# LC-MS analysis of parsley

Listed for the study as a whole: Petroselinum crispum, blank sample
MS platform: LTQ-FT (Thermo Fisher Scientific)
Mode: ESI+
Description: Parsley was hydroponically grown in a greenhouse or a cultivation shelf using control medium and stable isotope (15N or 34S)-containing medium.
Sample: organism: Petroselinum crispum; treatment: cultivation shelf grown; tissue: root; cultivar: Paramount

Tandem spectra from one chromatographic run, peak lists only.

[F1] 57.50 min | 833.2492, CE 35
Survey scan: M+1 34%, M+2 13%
519.1632		100
271.0815		73
585.2110		8
814.5168		7
433.1706		6
815.4777		4
475.3355		3

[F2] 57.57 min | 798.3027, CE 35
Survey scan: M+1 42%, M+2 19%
651.3167		100
780.4041		96
781.3832		24
669.2585		22
652.3470		21
576.3499		19
453.2571		17
623.3576		12
633.3608		10
343.1758		9
275.2488		8
548.3152		5
670.3889		5
377.2186		5
634.4014		5
547.2888		4
577.3914		3
736.3918		3

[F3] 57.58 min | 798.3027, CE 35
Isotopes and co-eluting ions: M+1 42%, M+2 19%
781.3331		100
652.3492		81
782.3608		34
653.4026		27
651.4884		23
670.3137		18
577.3310		15
454.2521		9
634.3875		9
624.3832		9
453.2654		7
343.1786		7
275.1500		6
576.4093		5
276.2104		5
671.2800		5
669.4775		5
578.3377		5

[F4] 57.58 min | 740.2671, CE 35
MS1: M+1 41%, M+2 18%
722.3109		100
611.2982		50
593.3182		44
665.3420		17
433.2869		12
570.2266		9
575.3158		8
443.2767		4
647.3196		4
508.3336		4
704.4129		2
495.2390		2

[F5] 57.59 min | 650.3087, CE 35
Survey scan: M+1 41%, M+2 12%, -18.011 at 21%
520.2813		100
632.3070		64
519.5247		47
521.3333		47
574.4073		38
631.4407		18
575.3434		14
502.3991		12
503.3165		10
445.2442		7
375.3367		7
633.4405		6
318.2234		6
373.7487		5
473.3358		5
573.5905		5
357.2184		4
276.0239		4

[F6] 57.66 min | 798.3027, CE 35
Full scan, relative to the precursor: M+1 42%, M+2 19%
651.2778		100
780.3561		84
576.2971		21
669.2738		16
453.2206		14
623.3400		13
343.2665		9
633.3174		9
275.2736		8
548.3662		4
736.5046		4
558.3336		3
547.2726		3
705.2875		3
582.2679		3
377.2570		2

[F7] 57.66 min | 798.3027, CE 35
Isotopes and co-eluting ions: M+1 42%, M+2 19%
651.3359		100
780.3690		89
781.4568		40
652.3343		33
576.3306		20
669.2544		19
453.2460		17
623.3747		12
343.1960		11
633.3295		10
275.2231		10
577.4170		7
548.3820		7
670.3432		6
547.3591		5
705.3222		4
624.4406		4
634.3651		4

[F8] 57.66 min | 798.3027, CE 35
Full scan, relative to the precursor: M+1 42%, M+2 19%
781.3535		100
652.3738		87
782.4075		24
651.5545		24
653.4443		21
670.3088		19
577.3419		16
454.2602		11
624.3951		10
634.4075		9
343.1752		7
275.2578		7
453.2681		6
578.2847		5
576.3282		5
549.3300		5
669.5139		5
276.2582		4

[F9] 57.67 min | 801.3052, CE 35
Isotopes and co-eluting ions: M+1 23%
782.3676		100
653.3773		92
671.2806		18
652.4714		17
578.3358		15
783.4562		15
654.3455		11
455.2908		11
625.3651		10
635.3618		8
651.3134		6
343.2106		6
549.4106		4
275.1017		4
550.2761		4
577.3606		4
454.3977		4
707.3378		4

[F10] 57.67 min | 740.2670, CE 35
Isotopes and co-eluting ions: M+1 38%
722.3159		100
593.3245		47
611.3194		39
665.4720		14
575.3620		8
433.4084		8
570.3367		6
647.4061		4
508.2686		3
443.3412		3
490.3683		2

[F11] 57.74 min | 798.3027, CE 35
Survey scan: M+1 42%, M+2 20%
651.3385		100
780.3759		97
576.3991		19
453.2606		16
669.3820		15
623.3867		14
633.4372		12
343.2281		9
275.1924		9
548.3491		5
547.2963		5
436.1566		4
736.5856		4
377.1357		4
723.3378		3
582.4232		3
705.2296		3
558.3096		3

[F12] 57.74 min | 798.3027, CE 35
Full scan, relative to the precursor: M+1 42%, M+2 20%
781.3875		100
652.3391		91
782.3904		22
651.4678		21
670.2896		18
653.3434		17
577.3411		15
454.2587		11
624.3817		10
634.3994		9
343.2212		7
453.3356		6
576.5342		6
669.4420		6
548.3933		6
275.1996		6
276.2637		6
549.3376		5

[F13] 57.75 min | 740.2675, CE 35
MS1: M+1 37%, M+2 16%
722.2988		100
593.3234		61
611.3146		25
665.4330		10
575.4028		6
433.4247		5
647.3935		4
570.2802		3
508.2676		2

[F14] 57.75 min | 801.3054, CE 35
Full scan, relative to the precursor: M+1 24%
782.3546		100
653.3723		84
652.5729		20
671.2446		18
578.3365		15
455.2955		11
783.4360		9
625.3757		8
635.3685		8
654.4107		6
577.5690		6
343.2082		5
651.3774		5
549.4243		5
275.2634		4
670.4615		4
707.3882		3
277.2814		3

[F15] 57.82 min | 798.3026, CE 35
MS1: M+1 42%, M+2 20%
651.3412		100
780.3611		85
576.3753		19
669.3267		17
453.3312		16
623.2451		15
275.1843		10
343.1290		9
633.3256		8
548.2712		6
736.4824		4
547.2812		4
705.4737		3
558.3398		3
668.6015		2
307.1120		2
436.3254		2
634.3546		2

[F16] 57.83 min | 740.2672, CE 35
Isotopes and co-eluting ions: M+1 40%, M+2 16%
722.3031		100
593.3251		72
611.2709		55
723.3286		41
594.3503		36
665.3851		25
612.3803		22
433.2356		12
570.2307		9
666.3997		8
575.3226		7
647.2709		5
508.3145		4
576.3346		3
417.2534		3
443.3120		3
571.2881		3
648.3331		3

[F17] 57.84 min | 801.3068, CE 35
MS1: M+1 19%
782.3692		100
653.3589		92
783.3635		28
671.3194		20
654.3567		20
652.4852		18
578.3515		14
625.3223		9
455.2913		9
635.3686		8
651.5086		6
670.4650		6
275.1451		6
343.1843		6
577.4958		5
454.2625		4
672.3578		4
579.3516		4

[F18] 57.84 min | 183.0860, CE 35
164.9786		100
146.9583		62
129.0316		11
141.9653		6
69.0103		4
110.9975		3
99.0438		3

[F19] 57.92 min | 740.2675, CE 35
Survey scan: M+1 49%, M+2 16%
611.3018		100
722.3508		57
593.3519		40
665.2996		33
612.3834		29
570.3020		26
594.4082		24
433.2870		22
723.3307		22
666.4522		10
647.2660		9
508.2429		8
571.2820		7
443.2430		5
525.1803		5
575.3587		4
459.2143		4
434.3128		4

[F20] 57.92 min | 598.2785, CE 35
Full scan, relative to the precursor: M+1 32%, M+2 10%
451.2615		100
469.3384		82
580.3338		39
291.2791		37
523.2872		18
566.3073		18
548.3099		12
366.2741		11
259.1732		9
437.4130		9
323.1555		8
420.2879		7
426.2862		6
419.2767		5
308.2287		5
579.3473		4
290.1725		4
367.2769		4

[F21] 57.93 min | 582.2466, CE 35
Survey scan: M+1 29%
435.2873		100
564.3847		76
453.2260		28
563.7713		22
507.3096		13
274.0572		9
309.3195		9
391.2701		7
412.2912		7
404.3190		7
565.4325		6
532.4682		4
427.2664		4
417.2158		3
379.2101		3
550.3704		3
350.2476		3
489.2274		3

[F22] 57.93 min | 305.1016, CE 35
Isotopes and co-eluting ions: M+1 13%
203.0249		100

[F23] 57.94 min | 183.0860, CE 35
165.0110		100
146.9682		59
129.0288		11
141.8747		5
69.0049		4
111.0312		3
98.9237		3

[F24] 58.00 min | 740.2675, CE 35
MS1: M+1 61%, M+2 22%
611.3420		100
722.3141		49
665.3449		34
612.3249		33
570.2740		30
723.3461		28
593.3170		28
594.3524		28
433.2969		23
647.2062		12
666.3478		11
508.2642		9
571.2866		7
443.2313		6
525.2870		6
434.2476		5
648.2942		5
575.3332		5

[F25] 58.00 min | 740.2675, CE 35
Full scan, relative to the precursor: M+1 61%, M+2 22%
612.3203		100
723.2755		89
594.3650		87
666.3182		34
613.3264		30
611.4621		26
724.3559		21
571.3312		20
595.3478		19
434.3085		15
576.4115		11
577.3464		10
507.2919		10
648.2708		10
667.3494		8
433.2945		8
705.3521		8
570.3906		8

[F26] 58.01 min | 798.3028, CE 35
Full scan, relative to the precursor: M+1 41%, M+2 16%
780.3824		100
651.3763		67
781.4560		16
576.3111		15
669.2680		12
652.3250		11
705.3465		6
453.2684		5
623.4682		5
275.1707		5
633.4241		5
343.3132		4
548.3511		3
577.3793		2
762.3833		2
558.3023		2

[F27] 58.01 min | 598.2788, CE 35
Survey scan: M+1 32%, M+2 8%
451.2772		100
469.4016		73
580.3041		38
291.1415		35
523.2259		16
566.3258		15
366.2141		11
548.3964		9
468.7693		9
323.2687		8
437.3187		7
420.2986		7
259.2490		6
579.3570		6
367.3327		5
419.3081		5
426.1762		5
308.2357		4

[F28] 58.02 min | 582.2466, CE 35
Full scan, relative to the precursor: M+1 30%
564.3796		100
435.2543		50
453.2385		20
507.3589		17
412.2681		11
563.4981		9
404.4626		6
403.8403		5
417.2709		5
565.3200		4
275.2610		3
274.2341		3
394.2260		3
320.2128		3
309.2563		3
291.2407		3
546.3413		3
257.2865		3

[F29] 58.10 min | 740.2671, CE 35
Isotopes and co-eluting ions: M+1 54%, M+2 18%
611.3644		100
722.2965		83
665.3479		34
593.2589		29
570.2736		27
433.3362		19
647.2202		12
508.2784		8
443.2725		6
575.2669		5
525.2063		5
459.1812		4
495.3182		3
465.2060		3
426.2766		3
518.4239		3
441.2435		2
401.2026		2

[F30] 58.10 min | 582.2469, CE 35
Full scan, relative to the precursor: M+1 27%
564.2931		100
435.3319		29
507.2905		14
453.3666		10
412.1848		10
404.2750		9
417.2341		7
257.2951		5
452.7290		5
275.3168		4
309.1602		3
378.2615		3
307.2133		3
291.2373		3
332.2875		3
311.1749		3
265.1683		2
489.3685		2

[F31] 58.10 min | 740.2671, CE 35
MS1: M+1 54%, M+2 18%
723.3143		100
612.3112		99
594.3668		71
613.3120		37
666.3675		28
724.3452		24
595.3227		20
571.2712		18
611.3100		18
434.2827		14
667.3680		11
648.2416		11
433.2861		10
576.4172		8
570.3286		8
593.4927		7
577.3578		7
705.3434		6

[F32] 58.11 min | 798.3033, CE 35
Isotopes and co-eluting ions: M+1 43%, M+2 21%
780.3533		100
651.3493		56
781.4847		25
669.2772		13
652.3505		13
576.2670		12
705.3326		6
633.3881		4
453.2694		4
577.4112		4
275.1797		3
623.3926		3
670.2578		3
548.3159		3
736.4484		3
343.3170		2
377.2911		2

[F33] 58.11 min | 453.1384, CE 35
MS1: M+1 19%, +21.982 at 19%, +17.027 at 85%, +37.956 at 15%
435.3182		100
436.3651		48
378.8174		40
434.4097		28
387.7903		13
245.0242		12
302.2389		11
417.4195		10
437.2554		10
418.3639		9
246.1518		8
289.3430		8
416.7546		8
363.2152		7
443.6598		7
424.3679		6
275.2906		6
407.4084		6

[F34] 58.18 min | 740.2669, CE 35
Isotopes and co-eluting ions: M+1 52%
722.2979		100
611.2728		58
593.2889		22
665.3979		20
570.2187		16
433.2724		11
647.3439		8
508.2163		6
443.2290		4
459.2877		3
525.1700		3
465.2962		2
518.3135		2

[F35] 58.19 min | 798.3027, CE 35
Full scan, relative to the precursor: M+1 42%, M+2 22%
780.3932		100
651.2964		42
669.1707		11
576.2681		10
705.4717		7
736.4719		6
762.4548		3
377.1786		3
548.3418		3
275.2774		2

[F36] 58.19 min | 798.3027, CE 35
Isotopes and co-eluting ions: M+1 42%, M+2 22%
780.4068		100
651.3672		41
781.3987		29
652.3250		11
669.2692		11
576.3058		8
705.3502		8
736.4667		4
377.2352		4
506.2453		3
670.3517		3
275.2772		2
577.3521		2
633.4346		2
762.3875		2

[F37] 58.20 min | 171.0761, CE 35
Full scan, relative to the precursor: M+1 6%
129.9531		100
89.0066		40
153.0636		38
126.0495		21
142.9171		13
128.9141		6
72.0053		6
153.9954		6
110.9970		4
109.0691		4
135.0692		3
112.9355		3
73.0241		2

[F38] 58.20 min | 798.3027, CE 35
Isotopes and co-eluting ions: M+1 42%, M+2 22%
781.3878		100
652.3428		34
782.4152		27
653.3610		10
670.3128		9
577.3089		7
706.3625		6
737.3376		6
651.3403		6
671.3967		3
707.4347		2
763.4395		2
377.1672		2
635.3015		2
576.3165		2

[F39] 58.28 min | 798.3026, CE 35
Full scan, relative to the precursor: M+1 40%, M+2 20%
780.3727		100
651.4339		36
669.2585		11
576.3509		10
705.3998		7
736.3343		5
650.8135		3
275.1784		2
377.2725		2
548.3171		2
762.3166		2

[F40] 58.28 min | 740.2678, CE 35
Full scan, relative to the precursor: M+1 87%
722.2780		100
611.3449		41
593.3749		22
665.4219		14
433.2792		12
570.2253		11
647.3754		5
318.1472		3
610.2061		3
592.3574		3
443.2280		2
508.2789		2
525.1988		2
575.3199		2

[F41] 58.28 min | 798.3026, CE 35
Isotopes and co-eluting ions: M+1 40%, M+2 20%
781.4294		100
652.3727		27
782.3718		21
670.3315		9
653.3356		7
651.5560		6
706.3527		6
737.3500		5
577.3074		5
671.3227		3
576.5115		2
763.3480		2

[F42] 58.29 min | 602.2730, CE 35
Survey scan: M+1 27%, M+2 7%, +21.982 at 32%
584.2405		100
437.2596		39
455.1873		28
277.2770		9
473.2092		8
527.3079		6
257.1528		5
509.3368		5
566.3759		4
215.0441		3
231.1036		3

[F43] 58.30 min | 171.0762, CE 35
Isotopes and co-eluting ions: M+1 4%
129.9643		100
153.0582		42
89.0410		36
126.0897		20
142.9672		14
129.1390		13
154.0095		7
125.0746		6
109.0015		5
111.0477		4
72.0525		4
135.1307		4
112.9099		3
147.9845		3
156.0588		3
84.0378		2
127.1039		2

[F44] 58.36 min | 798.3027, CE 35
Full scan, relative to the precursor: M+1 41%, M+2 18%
780.3802		100
651.3378		42
669.3931		9
576.2701		9
705.4647		7
736.4481		6
377.1612		3
548.4388		3
762.3335		3
668.7872		3
275.1638		2
506.2930		2

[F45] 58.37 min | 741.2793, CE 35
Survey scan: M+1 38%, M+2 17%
723.3233		100
594.3280		75
722.3221		31
611.3250		29
612.3721		22
593.3150		13
665.3246		9
396.1942		8
433.2563		8
275.2635		7
576.3469		6
570.2612		6
320.1533		6
378.9498		5
449.1891		5
525.2543		4
566.3276		4
666.4233		4

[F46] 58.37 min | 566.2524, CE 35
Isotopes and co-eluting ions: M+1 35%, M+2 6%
548.2717		100
419.2548		29
473.2212		24
504.3549		9
271.0678		7
401.2595		5
241.2450		4
272.0798		3
370.2351		3
530.3420		3
400.1502		3
398.0645		3
402.1863		3
275.2435		2
436.3151		2
433.2332		2

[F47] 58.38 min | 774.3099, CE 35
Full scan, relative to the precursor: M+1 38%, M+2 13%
645.2651		100
742.4811		75
595.2376		69
613.2750		64
699.4179		57
756.3685		56
627.4424		44
755.3482		31
609.3919		29
741.8634		19
431.3112		18
724.3214		17
626.4179		14
577.3564		12
667.4261		10
263.0830		8
495.3121		8
449.1949		8

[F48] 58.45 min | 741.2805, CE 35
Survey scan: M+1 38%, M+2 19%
594.3067		100
723.3213		71
612.3796		18
396.2512		17
576.3024		10
379.1673		9
275.2043		9
611.4465		8
566.3160		7
525.3222		5
565.2866		5
307.1534		5
577.2881		3
286.1803		2
320.3115		2
433.3543		2
548.4680		2
679.3618		2

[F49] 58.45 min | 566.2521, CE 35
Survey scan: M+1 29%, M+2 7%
548.2842		100
419.2751		34
473.2693		25
504.4296		10
370.2049		7
530.3256		6
271.0353		6
241.2269		6
401.3381		5
436.2916		3
400.1889		3
398.2490		3
273.2389		3
402.2123		3
272.0857		3
437.3656		2
243.1464		2
490.2426		2

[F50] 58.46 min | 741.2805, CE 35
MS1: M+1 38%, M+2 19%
594.3260		100
723.2877		63
612.2462		21
396.2188		17
595.3251		13
724.3612		12
275.1861		10
379.0953		9
576.3103		8
566.3152		8
525.2856		5
577.2908		5
613.3193		4
565.3276		4
307.2570		4
611.6066		3
286.2633		3
320.0885		3

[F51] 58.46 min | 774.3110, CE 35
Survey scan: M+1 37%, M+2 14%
645.3948		100
742.2922		90
613.2448		72
699.4018		65
595.3482		56
756.3129		52
627.3087		45
626.5146		37
609.3411		33
431.2702		23
644.5161		22
724.3408		18
755.3653		17
667.3340		12
577.2656		12
698.4941		12
281.1697		9
495.2277		8

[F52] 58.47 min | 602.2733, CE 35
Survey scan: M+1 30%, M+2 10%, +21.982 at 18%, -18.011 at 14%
584.2813		100
437.2988		39
455.2264		34
473.2731		9
277.2600		9
527.4332		8
257.1673		5
566.3187		5
509.3812		4
231.0425		3
215.1209		3

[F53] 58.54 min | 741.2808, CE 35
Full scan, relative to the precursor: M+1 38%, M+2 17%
594.2964		100
723.2653		60
396.1783		18
612.3897		18
379.0260		11
576.3678		10
566.2953		10
275.2668		8
525.2748		6
611.5875		6
565.3066		5
307.2007		5
577.3588		4
286.1680		4
679.5072		2
289.1658		2
433.2501		2

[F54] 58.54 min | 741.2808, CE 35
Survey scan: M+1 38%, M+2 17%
594.3459		100
723.3016		63
612.2353		24
595.3818		21
396.1885		19
724.3615		14
379.0275		13
576.3990		11
275.1757		7
566.3434		7
525.3238		6
577.3203		5
565.2781		4
613.2753		4
307.1344		4
286.1960		3
397.3052		3
507.3743		2

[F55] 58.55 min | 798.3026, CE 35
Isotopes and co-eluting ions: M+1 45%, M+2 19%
780.3555		100
651.3481		84
781.4604		17
669.3215		14
652.3499		13
576.2819		9
705.3376		6
377.2268		5
506.2516		5
723.2966		4
670.4351		4
359.1907		3
736.4243		2

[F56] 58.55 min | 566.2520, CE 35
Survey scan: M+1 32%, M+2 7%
548.2521		100
419.3158		41
473.3453		24
504.5049		9
271.0527		8
370.3548		8
241.1770		8
273.1396		6
401.3179		5
272.1354		5
436.2480		4
402.2391		4
437.1936		4
503.8919		4
530.2773		4
491.2781		3
388.2593		3
243.1660		3

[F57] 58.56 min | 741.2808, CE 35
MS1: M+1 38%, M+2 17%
595.3331		100
724.3807		71
596.3356		60
725.4443		35
613.2054		29
594.3427		20
397.2125		15
614.3414		11
577.4349		11
578.3856		10
396.1240		8
567.2924		8
398.2794		8
275.1960		8
380.1362		7
379.1030		6
276.1772		5
526.3521		5

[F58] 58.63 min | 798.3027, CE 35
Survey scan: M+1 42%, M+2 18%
780.3641		100
651.3567		85
669.3453		14
781.3946		13
652.3738		10
576.3292		9
705.3738		7
377.1802		5
723.2662		5
506.2324		4
670.4504		3
762.3516		2

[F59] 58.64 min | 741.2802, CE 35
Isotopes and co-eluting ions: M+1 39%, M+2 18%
594.3021		100
723.3196		82
612.2330		27
396.1965		20
595.3120		20
724.4324		17
576.3325		10
379.0684		10
275.1965		8
566.3376		8
577.3348		6
525.2751		5
565.3439		5
307.1242		5
613.3037		3
286.2899		3
320.1803		3
397.2481		3

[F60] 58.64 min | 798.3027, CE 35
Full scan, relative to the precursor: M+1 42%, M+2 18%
781.3588		100
652.4134		70
651.5489		17
782.4577		13
670.4172		11
653.4356		10
577.3273		7
706.4158		5
724.3181		4
671.4821		3
377.1710		3
576.3371		2
763.3450		2

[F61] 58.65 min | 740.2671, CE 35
722.3055		100
593.3124		21
611.4282		11
433.3358		4
565.3572		3
610.7433		3
665.4847		3
647.3797		2

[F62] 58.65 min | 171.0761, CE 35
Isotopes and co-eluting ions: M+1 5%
129.9485		100
152.9972		41
89.0401		37
126.0245		18
143.0070		11
128.8438		8
154.0988		5
112.9197		5
125.0619		5
109.0189		4
111.0770		4
72.0339		3
84.0898		3
156.0657		2
135.0305		2

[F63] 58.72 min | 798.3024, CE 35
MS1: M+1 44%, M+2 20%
651.3843		100
780.3498		99
576.3219		13
669.4548		11
705.2940		8
668.8353		6
377.1349		5
723.2165		5
506.2194		3
548.2952		3
762.5049		3

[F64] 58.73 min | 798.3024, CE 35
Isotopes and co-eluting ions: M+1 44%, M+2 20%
780.3957		100
651.3493		91
781.3687		31
652.3696		27
669.3945		19
576.2968		11
377.1714		7
670.3687		6
705.4124		6
506.1937		5
723.2554		4
762.4110		3
548.2889		3
577.3881		2
594.3235		2
359.2783		2
706.3553		2

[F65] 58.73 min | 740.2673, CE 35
722.2906		100
593.2751		18
611.3893		6
665.2504		2

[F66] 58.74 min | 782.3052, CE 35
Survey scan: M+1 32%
653.3123		100
578.3657		21
707.3683		14
635.3695		11
764.3648		6
636.4990		4
561.2289		3
550.4426		3

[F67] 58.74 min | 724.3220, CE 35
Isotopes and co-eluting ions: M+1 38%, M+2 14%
417.2784		100
706.4442		28
594.2768		24
595.3139		20
577.3086		18
648.3012		12
416.4257		8
649.4356		6
593.5153		6
451.2461		5
705.4426		5
492.3906		4
340.3296		4
258.1301		4
491.2939		4
308.1836		4
389.3793		4
400.2754		4

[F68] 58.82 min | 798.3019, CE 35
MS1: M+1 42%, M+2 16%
780.3694		100
651.3576		100
669.4625		21
576.3769		12
779.7132		8
668.5807		7
723.3813		6
705.5022		6
377.2163		5
594.3566		3
548.3287		3
762.3594		3
506.3088		2
736.5805		2
633.4699		2

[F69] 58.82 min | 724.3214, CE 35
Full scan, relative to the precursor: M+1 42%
417.2435		100
595.4147		13
594.2257		11
706.4498		11
649.3654		11
577.3104		8
400.0386		7
648.4332		7
308.1356		5
389.4112		5
705.7331		3
538.2429		3
239.1579		3
451.3237		3
340.2761		3
688.3472		2

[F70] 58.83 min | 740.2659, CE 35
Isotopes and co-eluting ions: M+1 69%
722.2595		100
611.2115		20
593.2585		20
665.3271		6
575.2918		3
647.4111		2
566.3951		2

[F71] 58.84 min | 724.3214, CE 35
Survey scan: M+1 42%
417.2494		100
418.3081		47
596.1282		32
707.3827		22
706.3718		14
538.2755		12
386.3098		11
578.3738		10
649.3415		9
308.1100		9
577.3611		8
400.3236		7
680.3114		6
594.7870		5
650.3902		5
606.4665		4
710.0749		4
274.1824		4

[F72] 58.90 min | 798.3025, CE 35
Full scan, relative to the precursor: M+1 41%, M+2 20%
780.3675		100
651.3790		90
669.3700		32
576.2527		13
668.5388		9
594.3734		8
705.4002		7
723.2966		7
506.3380		4
377.2214		4
548.3019		4
762.3769		3
453.4156		3

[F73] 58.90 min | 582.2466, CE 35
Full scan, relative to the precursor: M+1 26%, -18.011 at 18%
435.2708		100
564.3742		24
453.2330		23
507.3279		13
563.7662		12
452.4573		7
274.0935		7
299.1798		4
275.2622		4
417.3525		4
350.2915		4
506.4796		2
179.0031		2

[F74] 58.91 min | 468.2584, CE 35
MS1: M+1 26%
450.2987		100
318.1870		27
290.2886		17
367.1535		10
300.2307		8
217.1171		3
